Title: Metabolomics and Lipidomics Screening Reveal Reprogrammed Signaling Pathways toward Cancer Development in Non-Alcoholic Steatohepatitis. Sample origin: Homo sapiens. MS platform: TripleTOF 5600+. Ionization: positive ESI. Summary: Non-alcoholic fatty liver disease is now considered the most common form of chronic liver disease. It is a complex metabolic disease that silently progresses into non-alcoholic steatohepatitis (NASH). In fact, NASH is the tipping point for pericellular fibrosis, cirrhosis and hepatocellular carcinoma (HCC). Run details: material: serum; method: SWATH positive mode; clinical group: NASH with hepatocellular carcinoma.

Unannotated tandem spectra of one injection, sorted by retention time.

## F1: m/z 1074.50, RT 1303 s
(1067.6426,100%);
(1068.6387,71%);
(1063.6138,59%);
(1070.6901,48%);
(1058.6144,43%);
(1065.5325,42%);
(1071.5562,42%);
(1064.6084,40%);
(1059.5276,37%);
(591.3399,37%);
(1069.6632,35%);
(561.4208,35%);
(1064.7697,35%);
(613.3215,33%)

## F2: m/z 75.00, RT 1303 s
(59.0496,100%);
(53.0024,16%);
(69.0464,15%);
(60.0491,13%);
(53.0396,11%);
(70.0642,11%);
(58.8719,10%);
(61.0291,9%);
(66.0473,7%);
(51.0233,6%);
(60.0808,6%);
(52.0286,5%);
(65.0372,5%);
(72.0451,4%)

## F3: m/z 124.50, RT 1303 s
(59.0485,100%);
(118.0849,65%);
(121.0271,41%);
(65.0371,41%);
(79.0527,37%);
(122.0961,35%);
(73.0641,29%);
(58.0648,28%);
(93.0583,24%);
(72.0801,21%);
(77.0361,21%);
(108.0811,20%);
(55.0532,19%);
(103.0511,18%)

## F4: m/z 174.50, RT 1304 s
(158.1523,100%);
(149.0229,30%);
(102.0889,15%);
(135.1012,14%);
(91.0542,13%);
(159.1537,13%);
(163.0368,12%);
(55.0533,11%);
(73.0634,11%);
(57.0688,10%);
(152.1427,9%);
(77.0361,9%);
(170.0961,9%);
(67.0540,9%)

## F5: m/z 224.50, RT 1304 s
(205.1600,100%);
(149.0229,77%);
(220.1828,39%);
(207.1716,18%);
(95.0844,17%);
(69.0688,17%);
(159.0637,16%);
(219.1769,15%);
(119.0870,15%);
(163.1478,15%);
(206.1580,14%);
(93.0705,14%);
(217.1097,14%);
(91.0517,13%)

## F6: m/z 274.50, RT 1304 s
(149.0240,100%);
(150.0283,12%);
(205.0870,7%);
(270.2802,6%);
(95.0858,4%);
(256.3023,4%);
(57.0701,4%);
(121.0291,4%);
(81.0702,3%)

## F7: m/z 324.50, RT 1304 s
(313.2750,100%);
(239.2381,34%);
(314.2782,29%);
(312.3660,26%);
(57.0699,10%);
(71.0854,9%);
(257.2514,7%);
(95.0848,7%);
(304.2992,7%);
(240.2403,7%);
(109.1003,6%);
(151.0984,5%);
(85.1010,5%);
(147.0809,5%)

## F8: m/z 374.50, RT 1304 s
(149.0234,100%);
(353.2685,63%);
(369.2407,60%);
(363.3078,37%);
(354.3416,32%);
(333.2975,29%);
(195.1233,23%);
(361.3076,23%);
(338.3373,22%);
(370.3188,22%);
(351.2939,19%);
(163.0770,19%);
(371.2457,18%);
(355.0732,18%)

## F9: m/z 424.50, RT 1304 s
(421.3356,100%);
(405.3338,96%);
(403.3323,83%);
(387.3237,78%);
(413.3383,63%);
(401.3349,58%);
(385.3106,57%);
(415.3219,56%);
(411.3240,47%);
(389.3372,45%);
(407.3377,40%);
(422.3386,34%);
(404.3360,34%);
(419.3272,33%)

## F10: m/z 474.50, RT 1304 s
(463.3419,100%);
(449.3611,83%);
(467.3713,83%);
(431.3497,81%);
(465.3578,77%);
(413.3388,61%);
(403.3552,59%);
(395.3506,58%);
(447.3462,55%);
(223.1682,53%);
(429.3351,52%);
(441.3642,47%);
(389.3401,46%);
(419.3481,44%)

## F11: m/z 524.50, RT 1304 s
(505.3262,100%);
(501.3928,80%);
(503.4066,77%);
(519.4039,76%);
(521.4153,70%);
(503.3131,70%);
(507.3504,67%);
(281.2463,52%);
(509.3820,48%);
(515.3725,47%);
(517.3859,45%);
(506.3335,44%);
(281.0518,42%);
(513.3577,42%)

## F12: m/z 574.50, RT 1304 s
(551.3729,100%);
(550.6287,98%);
(559.3839,72%);
(557.3635,67%);
(553.3893,66%);
(563.2667,65%);
(552.3862,61%);
(561.4111,48%);
(559.4689,39%);
(555.3535,38%);
(551.6332,37%);
(563.4233,35%);
(279.2320,33%);
(560.3898,31%)

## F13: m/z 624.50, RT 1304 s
(610.1888,100%);
(619.4810,98%);
(617.4554,88%);
(621.4161,86%);
(615.4515,79%);
(603.4132,74%);
(605.4253,74%);
(609.4554,65%);
(607.4511,62%);
(611.1898,60%);
(591.4656,60%);
(355.0710,58%);
(603.5241,53%);
(618.4611,52%)

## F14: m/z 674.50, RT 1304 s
(184.0716,100%);
(651.4563,45%);
(663.4508,43%);
(665.4316,23%);
(661.4041,23%);
(650.4491,22%);
(661.5108,21%);
(664.4416,21%);
(659.3952,19%);
(657.4156,19%);
(652.4588,17%);
(653.4266,15%);
(655.4058,14%);
(662.4112,11%)

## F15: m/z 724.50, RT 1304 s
(701.5600,100%);
(184.0728,91%);
(702.5640,57%);
(703.5734,45%);
(704.5740,21%);
(680.4399,14%);
(185.0770,11%);
(719.5619,8%);
(707.4885,8%);
(682.4501,7%);
(681.4432,7%);
(705.5807,7%);
(715.5682,7%);
(701.4022,6%)

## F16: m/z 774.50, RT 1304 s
(758.5529,100%);
(767.5380,91%);
(184.0732,90%);
(753.5270,83%);
(759.5693,65%);
(760.5818,61%);
(759.2227,57%);
(761.5557,57%);
(758.2172,54%);
(751.5623,51%);
(772.5832,50%);
(757.5325,50%);
(771.5131,50%);
(752.5221,49%)

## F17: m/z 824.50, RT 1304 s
(814.5710,100%);
(815.5583,62%);
(816.5638,61%);
(804.6055,52%);
(184.0753,33%);
(812.5436,32%);
(811.4959,31%);
(818.5894,29%);
(801.5552,28%);
(817.5626,25%);
(802.5727,25%);
(805.6158,23%);
(809.4988,23%);
(806.5143,22%)

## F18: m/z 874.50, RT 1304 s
(870.5715,100%);
(853.5603,84%);
(627.5320,76%);
(854.5789,74%);
(872.5372,67%);
(866.5829,66%);
(869.5539,66%);
(852.5202,64%);
(855.5319,63%);
(599.5062,60%);
(603.5392,52%);
(859.5388,39%);
(851.5591,38%);
(604.5502,35%)

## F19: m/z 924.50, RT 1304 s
(901.5191,100%);
(627.5389,83%);
(903.5535,40%);
(628.5441,39%);
(913.5809,36%);
(911.4507,30%);
(909.5476,27%);
(919.5197,24%);
(904.5764,24%);
(920.4884,24%);
(914.6429,23%);
(902.5309,22%);
(887.5504,22%);
(924.5130,22%)

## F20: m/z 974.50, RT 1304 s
(963.4790,100%);
(964.4805,54%);
(958.6399,43%);
(954.6266,35%);
(965.4872,31%);
(972.5976,30%);
(957.5153,29%);
(739.5220,29%);
(969.5258,28%);
(955.6439,27%);
(965.6934,27%);
(970.6269,26%);
(966.5090,25%);
(967.5896,22%)

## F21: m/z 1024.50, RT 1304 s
(1009.6116,100%);
(1020.8530,72%);
(1021.5562,72%);
(1009.4871,69%);
(1022.7652,67%);
(1020.6288,67%);
(1015.4366,67%);
(1002.6747,57%);
(1000.6641,57%);
(541.2615,56%);
(1011.6476,55%);
(1004.6873,55%);
(1017.6558,52%);
(1007.6249,52%)

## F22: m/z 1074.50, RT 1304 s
(1063.6477,100%);
(1067.6677,76%);
(1067.6302,67%);
(1070.6272,63%);
(1059.5450,62%);
(1068.6260,54%);
(1065.5902,47%);
(1063.5078,45%);
(1072.5970,44%);
(1058.7198,44%);
(1061.5658,44%);
(1066.6405,42%);
(1059.6759,42%);
(1064.6204,40%)

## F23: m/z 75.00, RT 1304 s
(59.0498,100%);
(53.0029,18%);
(70.0654,10%);
(69.0458,9%);
(60.0463,8%);
(53.0397,7%);
(55.0556,6%);
(58.0698,4%);
(61.0270,4%);
(59.3299,4%);
(60.0800,3%);
(51.0227,3%)

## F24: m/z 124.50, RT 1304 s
(59.0482,100%);
(118.0858,52%);
(65.0373,47%);
(122.0952,41%);
(73.0640,38%);
(121.0266,35%);
(108.0804,33%);
(77.0382,32%);
(91.0525,25%);
(55.0537,24%);
(93.0555,24%);
(107.0733,24%);
(114.0894,24%);
(119.0857,20%)

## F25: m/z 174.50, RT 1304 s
(158.1549,100%);
(149.0236,26%);
(158.0942,14%);
(102.0895,12%);
(152.0641,11%);
(159.1615,10%);
(105.0705,10%);
(121.0299,9%);
(57.0699,9%);
(135.1061,9%);
(73.0635,8%);
(91.0553,8%);
(55.0540,7%);
(164.1415,7%)

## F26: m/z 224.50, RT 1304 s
(205.1599,100%);
(149.0244,97%);
(220.1796,38%);
(159.0657,26%);
(177.1271,24%);
(95.0839,23%);
(206.1614,23%);
(121.1007,21%);
(207.1707,21%);
(67.0525,20%);
(163.1490,20%);
(81.0689,19%);
(93.0706,18%);
(107.0832,17%)

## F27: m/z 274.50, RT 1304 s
(149.0245,100%);
(150.0268,12%);
(270.2820,6%);
(205.0851,6%);
(121.0297,4%);
(57.0702,4%);
(256.3002,4%);
(95.0868,3%)

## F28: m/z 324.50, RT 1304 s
(313.2733,100%);
(314.2793,39%);
(239.2365,34%);
(312.3644,11%);
(57.0694,10%);
(257.2459,9%);
(71.0852,9%);
(240.2405,9%);
(95.0849,8%);
(85.1000,6%);
(315.2778,5%);
(109.1004,5%);
(123.1152,4%);
(83.0854,4%)

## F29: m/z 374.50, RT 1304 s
(353.2685,100%);
(149.0231,58%);
(369.2444,54%);
(338.3438,26%);
(355.0737,26%);
(363.3080,23%);
(354.2692,23%);
(370.2466,21%);
(371.2481,21%);
(354.3369,19%);
(333.2911,17%);
(361.3143,14%);
(355.2636,12%);
(195.1218,12%)

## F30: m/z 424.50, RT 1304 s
(403.3369,100%);
(421.3348,94%);
(387.3239,77%);
(385.3098,57%);
(401.3366,53%);
(413.3397,53%);
(411.3286,51%);
(405.3364,50%);
(419.3314,40%);
(415.3464,35%);
(407.3407,31%);
(239.1488,31%);
(389.3370,31%);
(361.3080,31%)

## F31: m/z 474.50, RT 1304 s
(463.3430,100%);
(449.3624,90%);
(431.3516,89%);
(467.3736,88%);
(465.3606,70%);
(395.3517,68%);
(447.3465,60%);
(281.2466,57%);
(429.3372,55%);
(403.3539,54%);
(413.3419,54%);
(223.1684,51%);
(389.3435,49%);
(405.3691,45%)

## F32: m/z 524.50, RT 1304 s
(505.3271,100%);
(519.4047,82%);
(521.4186,79%);
(501.3908,78%);
(281.2468,77%);
(503.4093,76%);
(503.3134,75%);
(509.3779,68%);
(507.3493,67%);
(475.3856,49%);
(517.3861,49%);
(515.3698,44%);
(504.4116,44%);
(506.3324,43%)

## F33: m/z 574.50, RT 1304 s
(551.3742,100%);
(550.6301,86%);
(563.2703,81%);
(559.3839,68%);
(553.3859,61%);
(557.3680,60%);
(552.3854,57%);
(561.4135,42%);
(559.4720,38%);
(564.2703,33%);
(563.4241,32%);
(555.3561,31%);
(561.4866,30%);
(551.6352,30%)

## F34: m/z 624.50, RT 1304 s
(619.4688,100%);
(621.4158,90%);
(610.1832,90%);
(605.4258,87%);
(603.4221,79%);
(617.4583,76%);
(607.4415,74%);
(615.4391,71%);
(609.4545,66%);
(355.0691,63%);
(611.1833,62%);
(606.4276,52%);
(612.1771,50%);
(620.4755,48%)

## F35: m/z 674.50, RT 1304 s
(184.0737,100%);
(651.4630,44%);
(663.4423,41%);
(652.4586,26%);
(664.4404,25%);
(665.4388,23%);
(650.4461,20%);
(661.4103,19%);
(659.4052,18%);
(657.4216,17%);
(653.4437,17%);
(661.5159,16%);
(353.2663,15%);
(667.4412,13%)

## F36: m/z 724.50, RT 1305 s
(701.5628,100%);
(184.0745,87%);
(702.5662,56%);
(703.5778,49%);
(704.5829,20%);
(707.5090,16%);
(185.0776,11%);
(708.5049,9%);
(680.4464,9%);
(705.5853,7%);
(715.5620,7%);
(719.5628,6%);
(682.4534,5%);
(709.5065,4%)

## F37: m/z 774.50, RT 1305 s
(758.5624,100%);
(184.0734,90%);
(761.5850,67%);
(770.5212,64%);
(771.5249,58%);
(768.5427,57%);
(767.5388,57%);
(760.5675,56%);
(758.2139,55%);
(753.5189,53%);
(759.5523,48%);
(757.5378,45%);
(759.2304,44%);
(766.4633,42%)

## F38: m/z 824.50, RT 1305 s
(814.5619,100%);
(815.5587,89%);
(816.5779,57%);
(804.5939,55%);
(184.0729,51%);
(811.5027,47%);
(802.5901,39%);
(809.5072,37%);
(805.5861,37%);
(803.5988,35%);
(801.4672,33%);
(817.5715,29%);
(822.5687,29%);
(818.5858,28%)

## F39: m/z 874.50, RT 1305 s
(599.4990,100%);
(603.5297,97%);
(575.5018,71%);
(859.5327,55%);
(863.5797,46%);
(853.5469,45%);
(600.5059,42%);
(627.5317,41%);
(872.5618,40%);
(856.5698,38%);
(869.5641,36%);
(861.5157,36%);
(852.5273,33%);
(855.5283,33%)

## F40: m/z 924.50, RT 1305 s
(901.5215,100%);
(627.5351,98%);
(628.5439,46%);
(910.5831,44%);
(909.5370,43%);
(902.5356,41%);
(913.5957,40%);
(914.6293,37%);
(903.5457,33%);
(625.5266,24%);
(887.5636,22%);
(915.5951,20%);
(629.5519,19%);
(916.6418,19%)

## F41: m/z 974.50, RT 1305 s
(963.4771,100%);
(965.4832,74%);
(964.4781,56%);
(954.6460,49%);
(967.6439,44%);
(958.6521,42%);
(956.7435,42%);
(951.6087,41%);
(960.7067,39%);
(972.6447,36%);
(957.6310,36%);
(952.6096,32%);
(740.5416,31%);
(970.6577,28%)

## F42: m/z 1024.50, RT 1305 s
(1022.7491,100%);
(1019.5925,55%);
(1013.6938,50%);
(579.3958,49%);
(1019.7054,44%);
(1020.6516,43%);
(1009.6361,41%);
(1017.5761,41%);
(1001.6833,39%);
(1007.8248,38%);
(543.2750,37%);
(1015.5749,36%);
(1017.7314,36%);
(1018.6385,35%)

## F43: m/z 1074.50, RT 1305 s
(1068.6503,100%);
(1067.6500,86%);
(1063.5930,58%);
(739.5084,49%);
(1069.6002,42%);
(1060.5751,38%);
(1066.6720,38%);
(1061.6506,34%);
(1053.2372,32%);
(1071.6200,31%);
(589.3225,28%);
(1070.5315,27%);
(1055.6865,25%);
(619.3033,23%)

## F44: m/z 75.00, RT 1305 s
(59.0493,100%);
(69.0453,21%);
(61.0287,13%);
(53.0395,10%);
(60.0497,9%);
(53.0021,9%);
(65.0384,7%);
(58.0287,7%);
(56.0512,4%);
(58.8680,4%)

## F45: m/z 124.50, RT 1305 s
(59.0480,100%);
(118.0851,67%);
(65.0378,51%);
(122.0964,40%);
(73.0639,40%);
(108.0788,30%);
(107.0724,26%);
(121.0274,25%);
(55.0524,24%);
(79.0539,23%);
(91.0534,23%);
(58.0645,22%);
(77.0378,21%);
(93.0586,20%)

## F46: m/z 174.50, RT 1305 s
(158.1554,100%);
(149.0247,37%);
(135.1054,20%);
(158.1005,16%);
(163.1310,14%);
(163.0377,14%);
(55.0542,13%);
(159.1594,13%);
(73.0663,12%);
(170.0974,11%);
(102.0924,11%);
(93.0647,10%);
(91.0548,10%);
(107.0831,9%)

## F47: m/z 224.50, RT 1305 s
(205.1604,100%);
(149.0246,83%);
(220.1849,31%);
(219.1774,30%);
(206.1646,25%);
(93.0707,19%);
(159.0653,19%);
(207.1765,19%);
(81.0705,18%);
(163.1491,18%);
(95.0861,17%);
(69.0700,17%);
(135.0807,17%);
(119.0875,17%)

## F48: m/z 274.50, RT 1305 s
(149.0229,100%);
(150.0266,9%);
(205.0838,7%);
(270.2782,7%);
(256.2980,6%);
(121.0279,4%);
(81.0691,4%);
(263.2390,4%);
(95.0853,4%);
(245.2265,4%);
(57.0697,4%);
(67.0546,3%)

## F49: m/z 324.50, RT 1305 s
(313.2725,100%);
(239.2351,42%);
(314.2759,42%);
(312.3612,12%);
(57.0690,10%);
(257.2463,10%);
(240.2389,8%);
(95.0841,8%);
(71.0844,8%);
(85.1004,6%);
(109.1000,5%);
(123.1159,5%);
(315.2771,5%);
(81.0697,5%)

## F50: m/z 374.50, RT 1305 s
(353.2671,100%);
(369.2399,51%);
(149.0221,41%);
(354.2662,28%);
(370.2419,16%);
(355.0735,15%);
(354.3324,13%);
(361.3022,12%);
(363.3006,11%);
(357.1644,10%);
(333.2977,9%);
(133.0902,9%);
(337.3139,9%);
(195.1247,9%)

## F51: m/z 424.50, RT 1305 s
(421.3351,100%);
(405.3456,98%);
(403.3419,95%);
(387.3254,83%);
(415.3322,61%);
(413.3398,59%);
(385.3115,58%);
(389.3409,49%);
(419.3361,47%);
(411.3268,47%);
(401.3386,44%);
(404.3463,41%);
(417.3358,35%);
(406.3381,33%)

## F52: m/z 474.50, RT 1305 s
(463.3394,100%);
(449.3581,98%);
(431.3518,93%);
(467.3705,79%);
(465.3565,70%);
(395.3515,66%);
(281.2456,64%);
(413.3403,64%);
(447.3439,56%);
(429.3332,53%);
(403.3537,51%);
(455.3523,49%);
(445.3307,45%);
(405.3652,45%)

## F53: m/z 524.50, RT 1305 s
(505.3296,100%);
(519.4042,81%);
(501.3937,81%);
(503.4092,75%);
(521.4194,74%);
(509.3829,72%);
(281.2481,71%);
(507.3526,65%);
(503.3138,50%);
(475.3818,47%);
(517.3883,47%);
(513.3548,44%);
(515.3712,43%);
(506.3328,39%)

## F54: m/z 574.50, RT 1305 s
(551.3704,100%);
(563.2659,87%);
(550.6274,85%);
(557.3614,62%);
(552.3832,61%);
(559.3826,58%);
(561.4090,50%);
(553.3845,50%);
(551.6324,38%);
(555.3475,37%);
(559.4691,37%);
(564.2666,31%);
(563.4158,30%);
(279.2326,29%)

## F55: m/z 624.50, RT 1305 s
(619.4738,100%);
(617.4570,98%);
(615.4470,83%);
(621.4266,77%);
(610.1857,75%);
(609.4594,74%);
(607.4529,73%);
(605.4253,71%);
(601.3871,65%);
(603.4107,61%);
(603.5237,58%);
(355.0705,54%);
(618.4551,52%);
(279.2321,49%)

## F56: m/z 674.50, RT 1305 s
(184.0737,100%);
(651.4626,58%);
(663.4440,47%);
(664.4517,28%);
(665.4486,27%);
(657.3918,26%);
(650.4503,26%);
(353.2679,23%);
(659.4192,23%);
(661.4064,21%);
(652.4608,21%);
(331.2840,20%);
(654.4370,15%);
(671.4335,14%)

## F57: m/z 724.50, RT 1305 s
(701.5638,100%);
(184.0740,92%);
(702.5688,56%);
(703.5746,46%);
(707.5059,22%);
(704.5815,19%);
(185.0777,12%);
(708.5145,10%);
(709.5039,8%);
(680.4426,8%);
(706.5120,7%);
(705.5820,7%);
(719.5782,6%);
(715.5729,6%)

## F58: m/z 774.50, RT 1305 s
(760.5656,100%);
(184.0732,98%);
(767.5331,94%);
(758.5690,76%);
(761.5707,64%);
(759.5621,62%);
(770.5270,61%);
(771.5316,57%);
(754.5570,57%);
(768.5254,55%);
(769.5249,54%);
(772.5560,48%);
(765.5365,47%);
(758.2219,47%)

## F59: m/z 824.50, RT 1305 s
(814.5618,100%);
(816.5716,65%);
(804.6057,53%);
(811.5206,48%);
(184.0741,48%);
(815.5601,47%);
(817.5758,41%);
(818.5724,37%);
(802.5841,36%);
(819.5516,34%);
(810.5575,31%);
(803.6017,30%);
(822.5593,29%);
(812.5640,27%)

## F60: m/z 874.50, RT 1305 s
(599.4995,100%);
(603.5319,77%);
(852.5262,69%);
(853.5474,64%);
(575.5037,57%);
(857.5628,56%);
(870.5767,51%);
(871.5579,48%);
(869.5360,47%);
(600.4980,46%);
(855.5786,46%);
(867.6033,46%);
(859.5347,43%);
(628.5334,43%)

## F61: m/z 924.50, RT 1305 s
(627.5312,100%);
(901.5236,87%);
(628.5382,44%);
(910.5719,39%);
(909.5362,31%);
(903.5349,31%);
(902.5239,29%);
(914.6487,29%);
(887.5684,28%);
(911.4478,24%);
(298.9940,18%);
(907.5503,18%);
(913.5795,17%);
(922.5059,17%)

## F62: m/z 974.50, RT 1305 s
(963.4835,100%);
(958.6735,61%);
(965.4979,51%);
(964.5007,48%);
(970.5926,42%);
(505.3292,38%);
(954.5974,37%);
(523.2862,35%);
(961.6093,35%);
(967.6515,34%);
(525.3137,32%);
(971.7248,32%);
(967.5573,32%);
(481.3200,32%)

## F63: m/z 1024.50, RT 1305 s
(1008.6241,100%);
(1001.6170,60%);
(1003.6177,58%);
(1019.5784,55%);
(1006.6805,52%);
(1019.5245,51%);
(740.5119,50%);
(1020.5857,45%);
(1014.6702,45%);
(1015.5549,45%);
(1013.4504,41%);
(526.3525,41%);
(1021.4810,40%);
(1021.6845,40%)

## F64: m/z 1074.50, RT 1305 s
(1067.6390,100%);
(1055.6952,76%);
(1063.6469,63%);
(1070.6887,58%);
(1069.6311,51%);
(1071.5996,43%);
(1056.6232,39%);
(1060.7716,37%);
(1069.7209,35%);
(1071.7046,34%);
(1065.7745,34%);
(1054.5530,34%);
(1064.8984,32%);
(1012.5981,31%)

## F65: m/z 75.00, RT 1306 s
(59.0497,100%);
(53.0035,17%);
(69.0447,13%);
(60.0492,12%);
(70.0657,9%);
(53.0379,6%);
(61.0284,6%);
(65.0382,4%);
(56.0494,4%);
(67.0495,3%);
(60.0810,3%);
(61.0453,3%);
(51.0239,3%);
(58.0669,3%)

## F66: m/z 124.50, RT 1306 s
(59.0481,100%);
(118.0857,88%);
(73.0647,55%);
(77.0374,42%);
(65.0374,42%);
(121.0276,40%);
(58.0645,39%);
(108.0778,39%);
(55.0541,31%);
(107.0711,30%);
(72.0800,30%);
(106.0649,25%);
(91.0540,25%);
(109.0112,23%)

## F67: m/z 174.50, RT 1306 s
(158.1557,100%);
(149.0244,36%);
(135.1037,18%);
(102.0927,16%);
(158.1011,15%);
(55.0546,15%);
(69.0709,13%);
(57.0707,13%);
(73.0660,13%);
(159.1586,13%);
(163.0409,12%);
(121.0306,12%);
(95.0864,10%);
(67.0557,9%)

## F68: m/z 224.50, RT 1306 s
(205.1591,100%);
(149.0238,82%);
(220.1814,43%);
(207.1708,26%);
(219.1737,25%);
(95.0859,23%);
(107.0831,23%);
(177.1270,21%);
(67.0542,19%);
(163.1488,19%);
(121.0282,17%);
(133.1002,17%);
(81.0703,17%);
(79.0544,17%)

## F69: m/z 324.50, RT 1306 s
(313.2727,100%);
(239.2362,47%);
(314.2775,40%);
(57.0688,15%);
(71.0846,13%);
(257.2467,12%);
(240.2407,12%);
(95.0843,12%);
(85.1003,10%);
(109.1001,9%);
(312.3615,9%);
(123.1154,8%);
(315.2793,7%);
(81.0688,6%)

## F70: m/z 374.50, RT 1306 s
(353.2678,100%);
(369.2418,47%);
(354.2700,27%);
(149.0239,26%);
(370.2442,12%);
(355.0748,11%);
(354.3337,10%);
(357.1596,10%);
(315.2837,8%);
(361.3106,8%);
(363.3146,7%);
(368.3201,6%);
(195.1271,6%);
(371.2446,6%)

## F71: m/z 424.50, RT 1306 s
(403.3401,100%);
(405.3436,93%);
(421.3332,85%);
(387.3261,84%);
(385.3097,66%);
(415.3317,58%);
(401.3395,46%);
(411.3305,41%);
(413.3398,40%);
(389.3414,38%);
(404.3385,38%);
(361.3074,36%);
(422.3363,34%);
(388.3296,33%)

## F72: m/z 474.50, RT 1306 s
(449.3619,100%);
(463.3399,97%);
(431.3518,89%);
(467.3742,84%);
(281.2470,74%);
(395.3490,70%);
(413.3416,59%);
(403.3562,59%);
(465.3601,54%);
(461.3287,50%);
(447.3464,50%);
(429.3366,49%);
(419.3487,49%);
(445.3306,43%)

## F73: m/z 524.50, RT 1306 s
(281.2457,100%);
(505.3267,74%);
(501.3900,67%);
(503.4064,62%);
(509.3790,59%);
(519.3995,55%);
(503.3098,47%);
(507.3488,45%);
(475.3770,44%);
(521.4159,44%);
(299.2562,40%);
(317.2660,39%);
(493.3851,38%);
(517.3851,37%)

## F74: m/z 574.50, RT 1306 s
(551.3704,100%);
(563.2664,91%);
(550.6285,80%);
(559.3810,67%);
(557.3598,60%);
(552.3829,58%);
(553.3832,57%);
(561.4095,44%);
(559.4643,43%);
(564.2684,38%);
(551.6313,37%);
(279.2309,37%);
(561.4832,32%);
(560.3911,28%)

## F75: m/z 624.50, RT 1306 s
(617.4576,100%);
(619.4763,94%);
(607.4462,77%);
(615.4504,75%);
(621.4150,74%);
(610.1854,72%);
(609.4555,72%);
(605.4244,64%);
(618.4596,59%);
(603.5353,55%);
(611.1872,51%);
(615.3474,51%);
(601.3893,50%);
(620.4734,48%)

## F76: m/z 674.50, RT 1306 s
(184.0748,100%);
(651.4606,55%);
(663.4423,45%);
(353.2692,27%);
(652.4683,26%);
(664.4433,26%);
(665.4385,21%);
(661.4195,21%);
(650.4471,21%);
(659.4124,19%);
(331.2853,17%);
(369.2426,16%);
(667.4234,15%);
(660.4125,14%)

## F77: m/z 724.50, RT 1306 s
(701.5605,100%);
(184.0734,88%);
(702.5640,57%);
(703.5727,51%);
(707.5056,30%);
(704.5786,22%);
(708.5102,16%);
(680.4402,12%);
(185.0768,12%);
(706.5082,9%);
(681.4457,9%);
(705.5759,8%);
(709.5012,7%);
(719.5676,7%)

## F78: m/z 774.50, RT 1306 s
(184.0727,100%);
(767.5415,87%);
(760.5630,87%);
(761.5761,84%);
(758.5559,77%);
(753.5370,69%);
(768.5165,63%);
(770.5291,53%);
(757.5115,49%);
(754.5328,47%);
(762.5644,41%);
(765.5088,37%);
(759.5557,36%);
(771.5436,36%)

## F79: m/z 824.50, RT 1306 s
(814.5549,100%);
(815.5551,80%);
(816.5658,68%);
(804.6028,64%);
(184.0722,50%);
(811.4953,49%);
(817.5626,46%);
(805.5806,39%);
(575.4971,35%);
(802.5866,32%);
(809.5032,27%);
(813.4805,27%);
(812.5236,24%);
(819.5793,23%)

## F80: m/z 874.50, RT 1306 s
(599.5010,100%);
(603.5397,70%);
(874.5078,70%);
(852.5206,58%);
(869.5631,54%);
(853.5386,51%);
(627.5341,49%);
(859.5216,42%);
(855.5535,41%);
(867.5615,38%);
(854.6056,37%);
(575.5013,37%);
(871.5367,34%);
(600.5075,32%)

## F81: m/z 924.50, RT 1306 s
(627.5327,100%);
(901.5218,85%);
(902.5399,49%);
(887.5773,43%);
(628.5350,42%);
(914.6181,41%);
(913.6147,36%);
(903.5302,33%);
(909.5558,32%);
(915.6368,23%);
(907.5395,23%);
(904.5983,22%);
(914.4590,21%);
(906.5669,21%)

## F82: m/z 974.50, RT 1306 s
(963.4730,100%);
(965.5012,72%);
(951.5599,47%);
(957.6104,44%);
(964.4816,39%);
(958.6741,31%);
(966.4942,30%);
(952.6624,30%);
(963.6321,23%);
(954.6149,23%);
(955.4720,22%);
(953.6157,21%);
(954.6813,19%);
(958.6008,18%)

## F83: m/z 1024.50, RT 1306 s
(1019.5806,100%);
(1022.7532,93%);
(1020.5447,71%);
(1003.6237,64%);
(1021.6398,61%);
(1016.5290,60%);
(1010.6714,52%);
(739.5246,52%);
(1019.6745,49%);
(1008.7441,46%);
(1005.6956,44%);
(1014.4336,44%);
(1008.6273,44%);
(543.2863,43%)

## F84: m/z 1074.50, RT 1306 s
(1068.6465,100%);
(1067.6705,97%);
(1070.6357,61%);
(1051.5988,59%);
(1069.5898,53%);
(1067.6227,48%);
(563.3121,48%);
(1051.6781,48%);
(1063.6176,47%);
(1053.6230,46%);
(1055.6896,46%);
(1060.6377,40%);
(1065.5562,38%);
(1065.3859,36%)

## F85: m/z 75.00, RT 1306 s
(59.0499,100%);
(53.0026,12%);
(69.0459,12%);
(61.0299,11%);
(53.0382,8%);
(60.0461,8%);
(70.0651,7%);
(65.0395,4%);
(60.0815,3%)

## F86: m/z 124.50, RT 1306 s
(59.0494,100%);
(65.0390,58%);
(118.0869,56%);
(122.0971,39%);
(121.0304,34%);
(114.0935,32%);
(108.0777,32%);
(73.0651,32%);
(77.0384,23%);
(91.0555,21%);
(58.0659,20%);
(93.0591,20%);
(72.0818,20%);
(55.0545,18%)

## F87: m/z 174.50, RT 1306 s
(158.1554,100%);
(149.0241,32%);
(102.0914,15%);
(135.1173,15%);
(73.0654,15%);
(158.0966,14%);
(77.0377,13%);
(152.1444,12%);
(135.0453,12%);
(133.0269,12%);
(55.0538,11%);
(57.0706,11%);
(162.1206,11%);
(157.0841,11%)

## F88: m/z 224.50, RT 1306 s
(205.1564,100%);
(149.0214,81%);
(219.1734,27%);
(207.1751,25%);
(220.1799,25%);
(177.1262,24%);
(93.0683,20%);
(217.1046,20%);
(206.1598,20%);
(133.0967,18%);
(81.0682,18%);
(79.0537,17%);
(67.0542,17%);
(145.1002,17%)

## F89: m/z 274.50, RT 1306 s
(149.0219,100%);
(150.0262,24%);
(270.2753,7%);
(205.0850,6%);
(81.0686,6%);
(263.2357,5%);
(57.0699,5%);
(95.0839,5%);
(109.0996,4%);
(121.0260,4%);
(135.1141,3%);
(67.0533,3%)

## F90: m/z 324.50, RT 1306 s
(313.2726,100%);
(314.2787,71%);
(239.2362,46%);
(57.0693,14%);
(315.2789,12%);
(240.2401,11%);
(257.2483,11%);
(71.0843,11%);
(95.0842,11%);
(312.3648,9%);
(85.1000,8%);
(109.1003,8%);
(81.0689,6%);
(123.1155,6%)

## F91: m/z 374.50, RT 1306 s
(353.2677,100%);
(369.2411,36%);
(149.0235,27%);
(354.2717,25%);
(357.1624,10%);
(315.2838,10%);
(365.2828,9%);
(371.2433,9%);
(354.3410,8%);
(338.3452,8%);
(333.2906,8%);
(370.2445,8%);
(363.3136,8%);
(345.2859,7%)
